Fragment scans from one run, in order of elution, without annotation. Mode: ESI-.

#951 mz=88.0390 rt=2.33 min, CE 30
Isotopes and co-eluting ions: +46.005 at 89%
88.0389 : 1000 / 71.0123 : 461 / 60.9915 : 215 / 73.9865 : 176

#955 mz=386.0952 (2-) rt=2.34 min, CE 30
272.0875 : 1000 / 143.0446 : 741 / 254.0769 : 616 / 101.0227 : 602 / 128.0341 : 597 / 306.0781 : 460 / 304.0622 : 397 / 210.0865 : 279 / 179.0450 : 203 / 305.0653 : 157 / 197.0556 : 133 / 72.9674 : 130 / 288.0663 : 122 / 502.2484 : 104 / 273.0905 : 103 / 264.2696 : 100 / 557.7626 : 100 / 625.8143 : 95 / 579.2153 : 94 / 160.0058 : 91 / 146.0443 : 90 / 74.0233 : 89 / 421.1451 : 88 / 330.5775 : 87 / 61.1391 : 84 / 344.1083 : 83 / 380.4129 : 83 / 116.5970 : 82

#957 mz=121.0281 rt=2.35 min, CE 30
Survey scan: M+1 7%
121.0281 : 1000 / 71.3632 : 87 / 58.9931 : 63 / 101.2805 : 45 / 56.8580 : 40

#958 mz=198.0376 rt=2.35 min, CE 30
130.0855 : 1000 / 88.0388 : 262 / 162.8375 : 148 / 78.9574 : 130 / 160.8403 : 58 / 131.0905 : 40 / 151.0597 : 31

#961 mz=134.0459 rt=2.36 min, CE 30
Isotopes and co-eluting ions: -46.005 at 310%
134.0465 : 1000 / 107.0350 : 139 / 75.0074 : 83 / 87.0075 : 57 / 105.0424 : 54 / 71.0123 : 53

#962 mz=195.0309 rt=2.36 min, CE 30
160.8402 : 1000 / 78.9573 : 458 / 130.9908 : 438 / 96.9683 : 319 / 89.0042 : 239 / 75.0074 : 198 / 128.0344 : 142 / 195.0301 : 84 / 61.0087 : 78 / 116.9981 : 75 / 172.9449 : 73 / 164.0011 : 68 / 72.0752 : 67

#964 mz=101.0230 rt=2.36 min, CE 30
53.3549 : 1000

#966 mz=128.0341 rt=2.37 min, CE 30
128.0343 : 1000 / 71.3609 : 175 / 105.4192 : 113 / 65.3952 : 111 / 56.5498 : 106 / 64.8974 : 99

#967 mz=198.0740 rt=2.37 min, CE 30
130.0855 : 1000 / 162.8378 : 352 / 88.0388 : 319 / 78.9574 : 164 / 160.8415 : 119 / 131.0891 : 41 / 142.9456 : 35 / 198.0723 : 32

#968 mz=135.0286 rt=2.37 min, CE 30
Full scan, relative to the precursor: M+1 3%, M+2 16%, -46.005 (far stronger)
107.0350 : 1000 / 75.0074 : 991 / 72.9680 : 706 / 135.0295 : 675 / 121.8825 : 535

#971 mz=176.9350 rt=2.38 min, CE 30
78.9574 : 1000 / 101.0036 : 664 / 176.9346 : 507 / 158.9247 : 379 / 146.0257 : 260 / 175.0040 : 123 / 133.0294 : 121 / 100.0078 : 86 / 131.0149 : 39 / 174.0090 : 20

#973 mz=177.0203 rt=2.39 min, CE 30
78.9574 : 1000 / 101.0036 : 592 / 158.9246 : 378 / 146.0258 : 211 / 175.0038 : 117 / 133.0295 : 106 / 100.0077 : 75 / 131.0150 : 40 / 113.0008 : 22 / 132.0338 : 20

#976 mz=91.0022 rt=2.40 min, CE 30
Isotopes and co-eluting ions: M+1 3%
71.2821 : 1000 / 81.2494 : 497 / 51.0164 : 448 / 67.5213 : 430 / 66.7755 : 422

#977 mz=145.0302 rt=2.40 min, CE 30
145.0299 : 1000 / 87.0244 : 200 / 70.1033 : 177 / 101.0036 : 175 / 105.1364 : 72 / 58.9313 : 72

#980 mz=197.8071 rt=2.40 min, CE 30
197.8081 : 1000 / 162.8380 : 733 / 130.0856 : 399 / 160.8404 : 258 / 88.0388 : 78 / 78.9574 : 58 / 142.9440 : 22 / 151.0597 : 19 / 98.9556 : 19 / 126.9503 : 17 / 72.9691 : 17 / 75.0068 : 17 / 80.9633 : 16 / 103.9190 : 16 / 90.0648 : 15

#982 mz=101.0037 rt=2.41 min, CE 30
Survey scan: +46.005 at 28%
101.0036 : 1000 / 71.3912 : 152 / 86.6361 : 87 / 75.8663 : 81 / 63.7684 : 78 / 86.4033 : 74

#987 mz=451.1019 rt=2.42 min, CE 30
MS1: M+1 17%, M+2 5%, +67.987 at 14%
134.0466 : 1000 / 405.1010 : 209 / 383.1155 : 84 / 198.0195 : 67 / 156.0086 : 46 / 242.0455 : 41 / 226.0153 : 39 / 270.0428 : 37 / 176.0383 : 34 / 288.0895 : 25 / 207.2588 : 24

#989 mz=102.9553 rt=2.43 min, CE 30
59.0125 : 1000 / 57.0333 : 357 / 73.9117 : 213

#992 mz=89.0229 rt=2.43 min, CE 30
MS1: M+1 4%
89.0233 : 1000 / 71.0123 : 37 / 87.0075 : 26 / 60.9915 : 13

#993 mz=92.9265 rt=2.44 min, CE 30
92.9266 : 1000 / 71.3403 : 311 / 50.6883 : 123

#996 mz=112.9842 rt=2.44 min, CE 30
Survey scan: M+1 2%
68.9943 : 1000 / 112.9837 : 44

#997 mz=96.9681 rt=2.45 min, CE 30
78.9574 : 1000

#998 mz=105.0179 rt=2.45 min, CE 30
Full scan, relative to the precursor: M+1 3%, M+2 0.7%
105.0179 : 1000 / 72.9917 : 549 / 59.0124 : 193 / 75.0074 : 121

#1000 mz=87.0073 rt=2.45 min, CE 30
87.0074 : 1000 / 70.3786 : 814 / 67.8042 : 182 / 65.2090 : 178 / 52.4672 : 164 / 66.8646 : 154

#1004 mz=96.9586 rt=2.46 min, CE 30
78.9574 : 1000 / 96.9584 : 582

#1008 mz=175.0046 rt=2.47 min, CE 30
146.9594 : 1000 / 101.0037 : 823 / 146.0258 : 681 / 100.0078 : 427 / 72.9918 : 364 / 145.0285 : 297 / 131.0154 : 167 / 75.0074 : 144 / 118.9647 : 74 / 117.0353 : 74 / 132.0338 : 51 / 130.0181 : 40 / 73.9726 : 31 / 69.9249 : 28

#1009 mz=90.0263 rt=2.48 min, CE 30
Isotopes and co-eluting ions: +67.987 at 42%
90.0266 : 1000 / 71.0123 : 375 / 72.9916 : 275 / 87.0075 : 271 / 59.0120 : 129

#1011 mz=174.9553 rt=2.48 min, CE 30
146.9594 : 1000 / 101.0036 : 903 / 146.0260 : 527 / 100.0068 : 506 / 72.9917 : 389 / 145.0287 : 309 / 75.0075 : 191 / 131.0147 : 142 / 117.0353 : 60 / 118.9647 : 50 / 130.0181 : 38 / 132.0338 : 37 / 87.0075 : 37 / 67.9852 : 30 / 66.0751 : 29 / 120.0091 : 28

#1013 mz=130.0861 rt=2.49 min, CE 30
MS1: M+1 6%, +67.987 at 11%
130.0856 : 1000 / 88.0388 : 50 / 71.9819 : 43 / 87.0436 : 27

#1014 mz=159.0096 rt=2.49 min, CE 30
159.0102 : 1000 / 101.0036 : 186 / 100.0078 : 76 / 88.0388 : 39 / 130.9824 : 31 / 75.0074 : 19 / 115.0190 : 18 / 72.9916 : 14 / 78.9580 : 12 / 97.0272 : 12 / 64.0937 : 9

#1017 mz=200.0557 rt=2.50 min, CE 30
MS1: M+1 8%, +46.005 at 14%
156.0659 : 1000 / 200.0569 : 543 / 162.8379 : 61 / 164.8350 : 51 / 157.0693 : 42 / 182.0453 : 40 / 131.0891 : 28 / 128.0344 : 21

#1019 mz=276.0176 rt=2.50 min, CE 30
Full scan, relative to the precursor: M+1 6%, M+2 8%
186.0208 : 1000 / 248.0222 : 565 / 230.0126 : 250 / 103.9190 : 192 / 204.0310 : 169 / 218.0677 : 69 / 130.0856 : 68 / 249.0258 : 41 / 87.9238 : 37 / 232.0273 : 36 / 247.0251 : 34 / 187.0237 : 34 / 102.0046 : 32 / 223.0634 : 28 / 161.0456 : 28 / 258.8928 : 27 / 101.0036 : 26 / 102.9472 : 23 / 113.8613 : 22

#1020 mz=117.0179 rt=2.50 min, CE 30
73.0277 : 1000 / 99.9243 : 474 / 82.9333 : 343

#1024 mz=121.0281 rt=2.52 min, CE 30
121.0280 : 1000 / 58.9931 : 76 / 71.7421 : 60 / 53.3568 : 42 / 85.4176 : 40

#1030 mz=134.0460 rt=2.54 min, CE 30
134.0464 : 1000 / 75.0074 : 158 / 107.0350 : 106 / 86.9590 : 78 / 90.9271 : 68 / 105.9354 : 63

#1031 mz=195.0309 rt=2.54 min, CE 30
160.8405 : 1000 / 154.0606 : 763 / 96.9683 : 396 / 130.9902 : 383 / 89.0035 : 351 / 93.0440 : 219 / 75.0074 : 202 / 110.0705 : 168 / 178.0605 : 130 / 116.9981 : 126 / 72.9691 : 83 / 78.9574 : 82 / 61.0087 : 79 / 114.0540 : 76 / 122.0218 : 68 / 118.0592 : 64

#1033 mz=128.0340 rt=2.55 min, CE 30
128.0345 : 1000 / 71.3638 : 228 / 64.7356 : 160 / 85.4708 : 157 / 88.2940 : 152 / 82.3504 : 145 / 86.1479 : 141

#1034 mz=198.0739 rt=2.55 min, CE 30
130.0856 : 1000 / 162.8379 : 349 / 78.9573 : 154 / 155.0807 : 153 / 160.8417 : 107 / 142.9456 : 52 / 131.0891 : 38 / 162.0407 : 34 / 98.9556 : 29 / 198.0750 : 25 / 88.0388 : 24

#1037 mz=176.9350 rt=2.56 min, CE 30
78.9574 : 1000 / 101.0036 : 789 / 176.9346 : 469 / 158.9247 : 381 / 146.0258 : 305 / 175.0036 : 146 / 133.0294 : 129 / 100.0078 : 126 / 131.0139 : 48 / 132.0338 : 30 / 92.9947 : 28 / 174.0090 : 25

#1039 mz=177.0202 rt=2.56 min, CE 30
78.9574 : 1000 / 101.0036 : 777 / 158.9247 : 369 / 146.0258 : 249 / 175.0041 : 150 / 133.0294 : 129 / 100.0078 : 94 / 131.0149 : 47 / 113.0008 : 22 / 134.0260 : 21 / 132.0338 : 21 / 92.9938 : 21

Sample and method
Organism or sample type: Homo sapiens
Instrument: Agilent 6545 QTOF
Sample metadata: strain: MDA-MB-231; genotype: control (empty vector); material: breast cancer cells; extract: 80% methanol; chromatography: Reversed phase; Agilent InfityLab Poroshell 120 SB-C18 (100 x 2.1mm, 2.7um)
Study: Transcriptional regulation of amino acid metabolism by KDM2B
